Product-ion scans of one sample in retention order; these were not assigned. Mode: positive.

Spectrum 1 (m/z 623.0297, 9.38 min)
623.029 999
540.010 815
455.979 492
306.135 422
278.139 360
477.984 323
393.963 312
558.022 305
270.010 272
262.142 264
410.294 264
307.136 257
456.335 257
349.950 250
415.993 246
141.166 242
185.090 242
193.121 242
237.108 239
280.187 239
249.931 235
255.168 235

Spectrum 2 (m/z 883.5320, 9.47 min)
883.531 999
582.239 124
184.073 105
415.182 105
527.303 96
750.448 81
471.235 76
283.010 75
638.287 72
473.239 70
564.226 68
694.358 59
881.570 58
416.172 57
117.093 53
695.373 53
472.241 50
528.304 50
162.074 48
305.978 45
196.133 45
219.172 45

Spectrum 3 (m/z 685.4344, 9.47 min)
685.433 999
124.088 69
391.287 69
154.097 68
89.061 64
244.175 63
440.241 61
365.195 59
683.530 58
151.074 57
293.171 57
322.162 57
213.061 56
247.113 56
111.128 54
333.670 54
184.074 53
594.613 53
190.901 52
353.211 50
87.044 49
311.288 49

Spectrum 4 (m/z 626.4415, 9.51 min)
219.102 999
201.089 942
275.164 839
159.081 818
331.227 742
219.173 626
285.005 614
225.042 545
568.422 532
623.025 514
364.219 510
308.152 489
385.161 482
355.071 429
299.060 410
464.305 398
354.225 376
284.151 366
266.136 341
624.036 335
223.059 323
624.401 301

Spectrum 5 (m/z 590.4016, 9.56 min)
590.403 999
177.088 190
366.151 157
478.275 150
190.188 128
310.303 124
350.203 121
51.047 118
134.092 117
310.202 108
282.188 107
479.275 105
281.760 99
350.155 97
454.273 94
281.173 92
157.122 91
227.228 91
105.041 88
234.151 88
237.093 88
178.091 84

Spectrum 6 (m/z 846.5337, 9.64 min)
846.530 999
808.003 537
184.074 436
342.170 290
844.528 251
843.528 196
186.076 145
787.521 143
786.522 124
788.507 118
260.174 114
372.982 105
349.132 104
843.447 97
388.472 95
844.646 95
704.671 94
682.189 92
535.229 91
261.259 89
481.261 89
124.998 88

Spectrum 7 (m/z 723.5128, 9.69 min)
685.434 999
184.073 994
361.212 577
551.333 440
306.167 365
686.433 345
663.505 336
663.452 334
607.381 330
439.235 314
388.249 298
421.241 259
324.180 258
366.192 247
315.212 232
277.155 230
605.550 230
364.179 225
336.177 210
551.370 210
379.227 206
578.531 203

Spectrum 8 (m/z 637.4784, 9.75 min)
363.263 999
353.206 887
477.316 817
381.273 774
335.194 741
317.185 688
269.147 586
251.138 560
423.285 538
223.144 508
311.159 474
289.192 458
465.333 422
637.480 400
553.418 318
441.298 296
525.350 261
577.457 261
364.266 240
329.169 222
205.131 217
466.329 213

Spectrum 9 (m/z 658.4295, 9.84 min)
658.427 999
655.464 252
599.435 158
656.470 158
656.351 147
498.345 137
261.163 131
368.210 119
273.204 118
598.422 116
323.063 110
503.492 109
567.333 109
276.159 108
235.107 106
499.336 106
174.032 102
274.136 102
280.178 102
394.119 97
265.184 96
247.157 93

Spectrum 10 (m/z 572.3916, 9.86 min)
572.391 999
248.129 391
460.265 334
512.368 273
400.246 271
239.058 184
267.138 183
569.428 173
513.375 165
514.383 152
266.137 141
461.280 140
230.117 126
203.126 116
177.086 110
427.304 108
457.305 106
462.282 105
317.172 98
570.423 98
460.324 96
202.120 89

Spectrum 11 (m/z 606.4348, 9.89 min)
276.159 999
258.152 458
336.180 406
606.432 390
322.164 364
235.131 307
434.291 289
364.171 201
448.310 165
494.311 164
435.295 163
217.123 149
264.266 119
157.130 116
149.098 109
495.313 109
212.138 102
177.086 96
304.157 96
323.173 89
336.228 88
259.149 86

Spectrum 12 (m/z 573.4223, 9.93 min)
573.421 999
461.297 135
241.069 127
195.064 123
248.128 119
462.302 87
177.085 86
230.119 85
247.112 83
248.088 82
359.235 81
332.222 77
512.367 64
267.154 63
179.036 63
239.059 62
465.249 61
460.273 59
266.147 54
286.168 50
133.145 47
153.126 47

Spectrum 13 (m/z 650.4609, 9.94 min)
264.268 999
650.463 434
648.416 312
263.126 282
265.268 257
647.419 257
274.140 228
235.134 180
252.270 180
538.343 174
282.275 171
587.395 151
632.651 140
312.325 129
408.208 129
486.354 128
313.329 119
217.126 114
299.145 109
236.130 108
223.097 104
306.136 104

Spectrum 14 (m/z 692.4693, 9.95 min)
692.465 999
632.449 383
498.336 315
633.453 196
549.484 183
690.513 155
211.060 130
689.512 125
450.281 118
184.074 112
580.351 112
408.208 106
610.466 100
368.271 79
306.195 78
396.265 76
340.216 75
302.166 71
521.339 71
520.323 69
228.191 66
499.337 65

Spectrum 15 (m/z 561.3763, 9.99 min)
559.515 999
559.379 953
561.375 644
237.109 527
310.312 436
446.288 421
517.379 380
451.255 365
557.273 365
143.081 360
445.361 360
403.276 350
362.234 345
280.197 340
245.108 335
439.419 335
238.117 330
101.060 324
334.158 324
280.094 319
335.106 314
499.355 314

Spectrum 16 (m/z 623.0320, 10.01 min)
540.006 999
623.033 668
477.993 551
621.437 397
475.992 367
235.138 331
558.016 295
510.300 280
331.945 271
332.013 262
415.969 262
393.975 247
269.011 241
268.285 217
351.957 217
111.084 214
156.142 208
533.924 202
515.515 199
171.076 196
620.449 196
621.392 196

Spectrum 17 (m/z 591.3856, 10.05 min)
591.386 999
211.058 308
479.260 282
531.363 277
193.051 250
419.241 227
229.073 129
264.270 111
327.330 111
212.071 96
149.060 95
165.052 88
480.266 82
310.313 76
147.944 74
312.249 73
249.116 71
535.312 69
147.048 66
311.306 65
313.216 64
194.052 62

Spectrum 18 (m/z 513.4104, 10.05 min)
513.412 999
345.160 61
457.286 52
511.397 45
397.389 43
254.245 43
336.805 43
242.173 42
97.102 41
220.093 41
373.158 41
231.083 41
312.337 40
211.087 39
477.943 39
401.226 39
252.969 37
480.458 37
147.077 37
170.162 37
360.265 36
488.364 35

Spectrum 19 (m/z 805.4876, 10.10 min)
415.175 999
527.300 667
471.238 598
472.240 268
184.073 262
528.305 217
563.226 215
416.181 176
619.291 153
163.112 151
117.092 143
675.345 143
731.418 129
583.365 99
149.059 96
581.245 91
473.231 86
564.236 81
582.239 71
150.064 58
107.048 55
529.307 54

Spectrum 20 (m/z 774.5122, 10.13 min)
774.510 999
772.496 198
334.166 118
184.074 109
714.498 84
715.490 81
352.176 53
242.161 49
390.231 47
336.174 45
332.146 45
600.344 44
288.160 43
277.110 43
233.115 42
260.161 42
693.998 39
316.154 38
712.473 38
564.391 37
602.383 37
696.494 37

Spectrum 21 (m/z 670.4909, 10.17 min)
294.132 999
335.219 389
284.151 324
610.465 275
421.253 262
477.320 241
456.291 233
182.078 225
266.137 222
308.146 218
293.171 209
250.144 206
391.278 204
205.082 188
361.234 164
295.134 162
326.156 157
309.150 151
248.127 143
614.440 141
414.287 138
295.156 136

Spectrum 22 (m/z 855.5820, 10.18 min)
378.191 999
415.228 313
420.201 275
387.230 228
800.528 217
415.184 215
438.217 200
379.196 198
388.237 196
332.178 194
838.621 175
852.531 170
853.569 166
421.249 164
546.387 164
144.072 155
342.167 153
675.436 149
269.197 141
333.169 141
837.683 141
342.195 138

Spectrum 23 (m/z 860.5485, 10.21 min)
860.546 999
527.304 138
858.526 127
857.575 97
378.192 86
415.165 86
528.299 73
801.526 71
358.154 62
856.572 56
416.224 53
246.142 52
471.331 50
586.319 50
601.769 50
798.498 49
284.302 49
380.141 49
800.526 49
360.179 48
575.496 48
434.250 46

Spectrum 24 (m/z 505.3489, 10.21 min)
505.351 999
503.281 331
394.228 241
281.092 206
283.264 157
393.224 157
458.288 149
393.267 141
319.233 139
503.220 137
457.282 129
213.108 125
98.986 121
170.972 118
119.047 110
265.213 110
354.221 110
391.240 110
448.344 108
109.105 102
339.000 102
483.400 98

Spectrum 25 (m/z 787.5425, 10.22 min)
184.073 999
787.537 840
124.088 206
311.111 167
727.523 164
666.491 125
783.657 117
184.172 115
87.041 110
105.079 110
607.542 109
687.715 107
317.212 106
675.414 106
509.351 104
357.889 102
739.637 102
663.442 101
175.135 99
261.179 99
539.377 99
633.437 99

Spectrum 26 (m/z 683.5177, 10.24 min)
308.148 999
309.152 271
626.435 251
244.132 223
251.092 185
514.314 153
290.141 137
288.121 134
628.453 133
364.211 121
280.157 118
306.133 103
382.220 97
574.332 78
380.218 77
216.137 76
262.144 76
272.128 71
680.534 69
307.134 67
278.136 64
572.381 64

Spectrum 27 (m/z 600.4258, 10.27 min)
600.422 999
490.314 524
488.296 402
225.076 354
489.303 333
226.073 248
207.064 219
264.124 205
288.232 181
440.334 169
69.010 162
123.133 135
177.111 129
545.379 129
179.069 126
491.364 124
255.120 122
284.307 122
300.724 122
306.237 122
407.277 121
138.052 117

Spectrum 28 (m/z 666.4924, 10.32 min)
308.147 999
290.137 365
262.144 318
610.474 316
234.152 251
216.136 244
272.127 233
264.271 231
498.343 210
551.334 202
246.114 193
235.149 182
353.234 179
263.137 173
157.123 172
309.148 148
312.148 148
382.218 145
288.127 139
607.393 139
552.327 137
98.092 134

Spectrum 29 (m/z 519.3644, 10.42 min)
519.366 999
407.238 432
364.174 187
408.251 150
253.176 128
251.049 108
363.169 106
305.674 82
279.252 80
307.108 80
502.559 77
250.143 75
220.200 74
258.152 74
139.115 73
189.158 72
225.183 72
381.181 70
490.388 69
295.125 68
456.122 68
238.985 66

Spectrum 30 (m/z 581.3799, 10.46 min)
581.378 999
470.263 198
497.281 163
255.232 139
253.184 127
469.264 127
282.284 122
218.128 118
558.494 118
121.067 116
163.111 112
333.191 112
316.221 108
180.081 107
146.021 104
244.847 102
209.119 99
264.126 99
192.139 98
127.037 96
156.097 96
157.107 93

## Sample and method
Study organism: Homo sapiens
Mass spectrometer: maXis
Preparation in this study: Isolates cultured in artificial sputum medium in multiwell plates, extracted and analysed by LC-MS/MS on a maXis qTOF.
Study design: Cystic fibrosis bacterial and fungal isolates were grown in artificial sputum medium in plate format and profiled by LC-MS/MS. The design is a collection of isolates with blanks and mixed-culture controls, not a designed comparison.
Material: culture
Medium: artificial sputum medium
Data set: CF Strains ASM Media
Keywords: Cystic Fibrosis, isolates, pathogen
